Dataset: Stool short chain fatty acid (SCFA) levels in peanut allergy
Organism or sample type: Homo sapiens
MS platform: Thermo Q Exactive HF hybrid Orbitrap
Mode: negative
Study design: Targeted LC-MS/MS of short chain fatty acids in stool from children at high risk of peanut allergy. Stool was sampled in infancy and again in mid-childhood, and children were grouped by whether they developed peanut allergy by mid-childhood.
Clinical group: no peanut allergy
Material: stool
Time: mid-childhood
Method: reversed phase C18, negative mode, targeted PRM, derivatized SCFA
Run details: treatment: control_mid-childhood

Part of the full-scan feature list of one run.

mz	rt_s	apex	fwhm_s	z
157.862	247	2.3e4	13	-
158.046	247	2.1e4	6	-
236.759	247	2.0e4	12	-
311.852	247	1.3e4	10	-
235.861	247	9.4e3	1	-
328.831	247	1.5e4	3	-
222.906	247	1.1e4	3	-
262.912	248	4.3e4	19	-
328.904	248	2.4e4	28	-
184.895	248	2.0e4	14	-
340.855	248	3.0e4	8	-
209.935	248	2.1e4	21	-
152.894	248	1.7e4	16	-
316.948	248	1.6e4	22	-
161.056	248	1.2e4	2	-
231.089	248	1.1e4	2	-
322.887	248	2.1e4	19	-
218.963	248	1.4e4	5	-
310.887	248	1.4e4	4	-
229.058	248	1.2e4	4	-
161.925	248	1.2e4	3	-
229.084	248	1.1e4	2	-
174.914	248	9.4e3	1	-
198.885	248	2.4e4	19	-
310.864	248	2.2e4	11	-
300.902	248	1.6e4	8	-
308.100	248	1.3e4	4	-
178.025	248	1.2e4	1	-
187.888	248	1.0e4	2	-
288.937	249	1.8e4	24	-
280.825	249	1.6e4	8	-
216.062	249	1.5e4	6	-
306.085	249	1.4e4	6	-
309.856	249	2.9e4	17	-
216.919	249	1.2e4	3	-
279.861	249	9.5e3	3	-
159.859	249	1.7e4	13	-
158.892	249	1.3e4	3	-
154.923	249	1.8e4	26	-
229.939	249	1.2e4	2	-
183.077	249	1.1e4	1	-
443.831	250	1.5e4	9	-
209.926	250	1.0e4	2	-
180.912	250	9.8e3	3	-
242.078	250	1.1e4	2	-
184.889	250	1.1e4	3	-
200.880	250	1.3e4	5	-
194.889	250	1.3e4	2	-
261.851	251	3.9e4	17	-
219.862	251	1.9e4	14	-
174.030	251	1.4e4	10	-
294.831	251	1.2e4	3	-
184.897	251	1.1e4	2	-
332.860	251	1.1e4	2	-
174.886	251	3.4e4	20	-
250.888	251	2.6e4	16	-
196.921	251	2.2e4	23	-
216.853	251	2.1e4	14	-
161.849	251	1.5e4	9	-
154.014	251	1.5e4	6	-
273.918	251	1.7e4	11	-
231.854	251	1.4e4	13	-
252.903	251	1.4e4	5	-
293.885	251	1.3e4	5	-
172.957	251	1.1e4	4	-
182.899	252	3.8e4	19	-
179.841	252	2.9e4	19	-
255.867	252	2.4e4	24	-
349.938	252	1.6e4	18	-
216.889	252	9.3e3	3	-
247.924	252	2.7e4	14	-
246.886	252	2.5e4	57	-
291.884	252	2.0e4	14	-
232.944	252	1.7e4	27	-
170.832	252	1.5e4	2	-
334.881	252	1.5e4	5	-
225.915	252	1.2e4	6	-
194.045	252	1.2e4	2	-
230.078	252	1.2e4	5	-
358.841	252	1.9e4	12	-
161.893	252	1.2e4	6	-
241.058	252	1.2e4	8	-
223.047	252	1.2e4	3	-
324.859	253	1.4e4	9	-
163.027	253	1.2e4	2	-
291.865	254	1.2e4	3	-
249.063	254	4.3e4	47	-
203.844	254	3.7e4	18	-
300.902	254	1.7e4	5	-
255.100	254	1.3e4	4	-
177.844	254	3.4e4	20	-
211.830	254	2.2e4	17	-
206.840	254	1.6e4	11	-
209.926	254	1.5e4	3	-
280.825	254	1.4e4	3	-
219.845	254	1.2e4	5	-
164.895	254	1.2e4	5	-
257.914	254	2.0e4	22	-
309.870	254	1.9e4	21	-
265.896	254	1.6e4	15	-
253.955	255	1.8e4	15	-
213.887	255	1.7e4	15	-
196.811	255	1.4e4	15	-
233.934	255	1.2e4	4	-
186.043	255	1.2e4	5	-
202.928	255	1.2e4	2	-
174.914	255	1.1e4	4	-
151.940	255	1.1e4	5	-
281.089	255	4.0e4	8	-
240.062	255	3.2e4	8	-
330.899	255	1.2e4	2	-
189.870	255	2.4e4	19	-
280.069	255	1.3e4	6	-
202.062	255	1.2e4	4	-
228.099	255	1.2e4	5	-
261.892	255	1.8e4	14	-
236.878	255	1.7e4	13	-
199.072	255	1.5e4	4	-
254.090	255	1.4e4	2	-
251.864	255	1.4e4	7	-
223.902	255	1.2e4	2	-
175.027	256	1.4e4	3	-
176.883	256	1.2e4	2	-
257.864	257	2.8e4	19	-
223.047	257	1.5e4	2	-
216.919	257	1.2e4	4	-
210.940	257	1.5e4	24	-
252.903	257	1.2e4	5	-
245.864	257	1.6e4	21	-
159.981	257	1.5e4	19	-
163.027	257	1.5e4	3	-
250.058	257	1.3e4	2	-
170.985	257	1.3e4	2	-
257.958	257	1.2e4	5	-
271.880	257	1.2e4	2	-
331.933	257	1.9e4	18	-
244.850	257	1.8e4	18	-
216.909	257	1.7e4	28	-
161.056	257	1.6e4	11	-
180.060	257	1.3e4	3	-
185.067	258	1.2e4	2	-
275.874	258	1.5e4	3	-
179.093	258	1.4e4	2	-
196.062	258	1.2e4	5	-
162.041	258	1.1e4	5	-
193.815	259	3.9e4	22	-
246.848	259	1.8e4	16	-
259.861	259	1.7e4	12	-
231.100	259	1.3e4	3	-
164.934	259	1.2e4	2	-
266.883	259	1.8e4	13	-
271.069	259	1.4e4	3	-
248.900	259	1.8e4	28	-
243.866	259	1.7e4	19	-
358.842	259	1.1e4	2	-
151.070	260	1.3e4	7	-
189.030	260	1.3e4	2	-
224.913	260	1.2e4	3	-
183.077	260	1.3e4	1	-
190.975	261	1.6e4	3	-
268.105	261	1.1e4	3	-
199.072	261	1.6e4	3	-
186.043	261	1.3e4	3	-
173.023	261	1.2e4	2	-
167.065	261	1.5e4	3	-
199.007	261	1.2e4	2	-
187.037	261	1.1e4	2	-
273.877	261	1.7e4	17	-
188.067	261	1.6e4	6	-
203.034	261	1.3e4	3	-
235.047	261	1.3e4	2	-
246.942	262	2.2e4	114	-
228.099	262	1.4e4	4	-
303.121	262	1.3e4	3	-
169.833	262	2.6e4	19	-
163.897	262	1.5e4	8	-
268.880	262	1.4e4	5	-
284.100	262	1.2e4	2	-
161.056	263	1.6e4	4	-
170.047	263	1.4e4	3	-
158.046	263	3.2e4	10	-
298.106	263	1.3e4	2	-
232.926	263	1.3e4	3	-
167.836	263	2.6e4	26	-
153.868	263	1.2e4	3	-
292.069	264	1.5e4	4	-
328.116	264	1.4e4	3	-
312.095	264	1.5e4	3	-
215.042	264	1.5e4	4	-
283.068	264	1.4e4	4	-
154.942	264	1.4e4	5	-
195.060	264	1.3e4	2	-
259.920	264	1.3e4	2	-
212.983	265	1.7e4	5	-
174.051	265	1.6e4	5	-
186.025	265	1.4e4	2	-
186.043	265	1.4e4	3	-
332.112	265	1.4e4	3	-
162.049	265	1.3e4	4	-
284.100	265	1.3e4	2	-
156.077	265	1.2e4	4	-
204.935	265	1.3e4	2	-
314.101	266	1.4e4	2	-
161.056	266	1.8e4	3	-
182.921	266	3.2e4	5	-
294.953	266	1.8e4	40	-
273.074	266	1.5e4	2	-
265.890	266	1.5e4	4	-
199.083	267	1.7e4	9	-
198.885	267	1.6e4	4	-
158.071	267	1.5e4	6	-
286.095	267	1.3e4	4	-
163.070	267	1.2e4	3	-
181.036	267	2.2e4	31	-
188.067	267	1.8e4	4	-
183.088	267	1.7e4	3	-
171.031	267	1.6e4	5	-
195.060	267	1.5e4	3	-
212.983	267	1.5e4	2	-
226.058	267	1.4e4	5	-
209.018	267	1.4e4	9	-
320.100	267	1.4e4	1	-
183.077	267	1.4e4	2	-
155.009	268	2.1e4	27	-
292.069	268	1.8e4	2	-
251.090	268	1.7e4	5	-
217.049	268	1.7e4	7	-
254.078	268	1.6e4	3	-
245.068	268	1.6e4	6	-
203.068	268	1.4e4	2	-
267.110	268	1.3e4	2	-
161.055	268	1.6e4	1	-
256.069	268	1.4e4	7	-
242.900	268	1.3e4	2	-
310.116	268	1.2e4	2	-
394.891	268	1.7e4	1	-
302.090	269	1.5e4	2	-
173.020	269	2.6e4	30	-
152.001	269	1.5e4	3	-
243.073	269	2.7e4	38	-
173.023	269	1.7e4	17	-
288.937	269	1.6e4	5	-
161.056	270	1.8e4	2	-
235.095	270	1.5e4	5	-
288.110	270	2.0e4	10	-
179.022	270	1.6e4	2	-
179.065	270	1.9e4	12	-
249.074	270	1.7e4	4	-
320.111	270	1.4e4	2	-
171.933	271	3.2e4	44	-
316.948	271	1.3e4	3	-
154.898	271	1.3e4	3	-
312.084	271	1.2e4	2	-
226.083	271	4.4e4	46	-
156.049	271	1.9e4	20	-
163.027	271	1.9e4	18	-
160.014	271	1.8e4	14	-
209.018	271	1.7e4	5	-
221.079	271	1.7e4	2	-
257.116	271	1.7e4	5	-
159.893	271	1.6e4	8	-
270.100	271	1.5e4	3	-
202.083	271	1.5e4	2	-
198.997	271	1.5e4	4	-
211.073	271	1.5e4	2	-
292.069	271	1.5e4	2	-
182.921	271	2.4e4	17	-
204.041	271	1.6e4	3	-
203.034	271	1.9e4	4	-
161.056	271	1.8e4	2	-
214.039	272	2.1e4	7	-
150.030	272	1.8e4	15	-
199.072	272	1.8e4	6	-
257.958	272	1.7e4	8	-
310.079	272	1.7e4	5	-
183.077	272	1.6e4	5	-
204.036	272	1.6e4	2	-
208.036	272	1.6e4	14	-
277.094	272	1.5e4	4	-
222.052	272	2.4e4	40	-
226.047	272	3.2e4	42	-
161.055	272	2.1e4	2	-
279.074	272	1.7e4	15	-
294.121	272	1.7e4	2	-
234.912	272	1.6e4	3	-
282.111	272	1.6e4	6	-
215.042	273	1.8e4	9	-
254.078	273	1.5e4	4	-
297.111	273	1.4e4	3	-
213.055	273	1.4e4	2	-
248.900	273	1.9e4	11	-
187.039	274	1.9e4	13	-
194.093	274	1.6e4	5	-
161.056	274	2.2e4	2	-
315.121	274	1.8e4	6	-
186.051	274	4.3e4	53	-
276.074	274	3.6e4	48	-
178.025	274	2.6e4	39	-
250.058	274	2.2e4	33	-
208.934	274	2.1e4	7	-
174.051	274	2.0e4	10	-
236.068	274	1.6e4	3	-
269.116	274	1.5e4	3	-
158.071	274	1.5e4	3	-
270.100	274	1.4e4	2	-
213.063	275	4.1e4	43	-
176.022	275	4.1e4	61	-
267.074	275	3.6e4	41	-
294.085	275	3.4e4	48	-
280.069	275	2.8e4	40	-
216.062	275	2.5e4	55	-
313.106	275	2.2e4	7	-
226.927	275	1.7e4	5	-
318.096	275	1.7e4	6	-
261.099	275	1.4e4	3	-
223.047	275	2.5e4	43	-
265.058	275	1.6e4	7	-
206.076	275	1.5e4	14	-
199.899	275	1.8e4	3	-
275.880	275	1.8e4	4	-
312.084	275	1.6e4	2	-
226.050	275	1.5e4	2	-
194.076	275	1.3e4	2	-
199.047	275	2.8e4	42	-
268.069	275	2.6e4	52	-
309.095	275	2.3e4	43	-
248.115	275	2.1e4	13	-
304.116	275	1.6e4	2	-
329.101	276	1.5e4	3	-
312.122	276	2.2e4	8	-
208.934	276	2.0e4	5	-
209.018	276	1.9e4	1	-
208.036	276	1.8e4	4	-
310.116	277	1.8e4	4	-
264.074	277	4.7e4	50	-
215.057	277	4.4e4	48	-
234.063	277	4.4e4	44	-
163.050	277	4.4e4	50	-
231.089	277	4.2e4	53	-
290.090	277	3.9e4	51	-
257.079	277	3.8e4	45	-
292.105	277	3.6e4	47	-
255.074	277	3.5e4	49	-
241.094	277	3.5e4	46	-
211.039	277	2.9e4	48	-
272.079	277	2.7e4	53	-
295.105	277	2.7e4	7	-
269.079	277	2.6e4	8	-
199.073	277	2.6e4	5	-
335.111	277	2.5e4	46	-
175.025	277	2.5e4	58	-
344.111	277	2.2e4	38	-
288.110	277	2.1e4	42	-
274.106	277	2.0e4	12	-
281.100	277	2.0e4	12	-
286.095	277	1.9e4	27	-
255.110	277	1.9e4	2	-
257.958	277	1.9e4	3	-
265.106	277	1.9e4	2	-
171.077	277	1.6e4	12	-
159.893	277	1.4e4	3	-
293.101	277	3.2e4	43	-
216.052	277	3.1e4	25	-
201.041	277	2.9e4	45	-
296.100	277	2.7e4	43	-
238.058	277	2.7e4	44	-
163.009	277	2.6e4	50	-
222.088	277	2.6e4	37	-
161.055	277	2.5e4	3	-
306.121	277	1.7e4	4	-
294.121	277	1.6e4	3	-
178.020	277	1.3e4	3	-
306.085	277	2.4e4	36	-
204.041	277	1.7e4	1	-
277.069	277	1.6e4	2	-
245.045	277	1.5e4	2	-
163.025	278	2.5e4	51	-
316.948	278	2.3e4	8	-
249.074	278	2.2e4	42	-
323.111	278	2.0e4	22	-
190.081	278	1.8e4	3	-
312.095	278	1.6e4	4	-
184.036	278	4.1e4	53	-
284.100	278	1.9e4	18	-
269.116	278	1.7e4	3	-
169.833	278	1.6e4	2	-
202.083	278	1.5e4	2	-
226.058	278	2.0e4	9	-
192.060	278	1.7e4	20	-
160.892	278	1.6e4	3	-
209.018	278	1.4e4	2	-
226.050	278	1.4e4	2	-
232.944	279	1.6e4	6	-
199.981	279	2.0e4	4	-
229.937	279	1.7e4	2	-
271.921	279	1.5e4	3	-
227.793	279	1.4e4	2	-
167.836	279	2.0e4	3	-
188.067	280	2.4e4	18	-
257.089	280	2.4e4	50	-
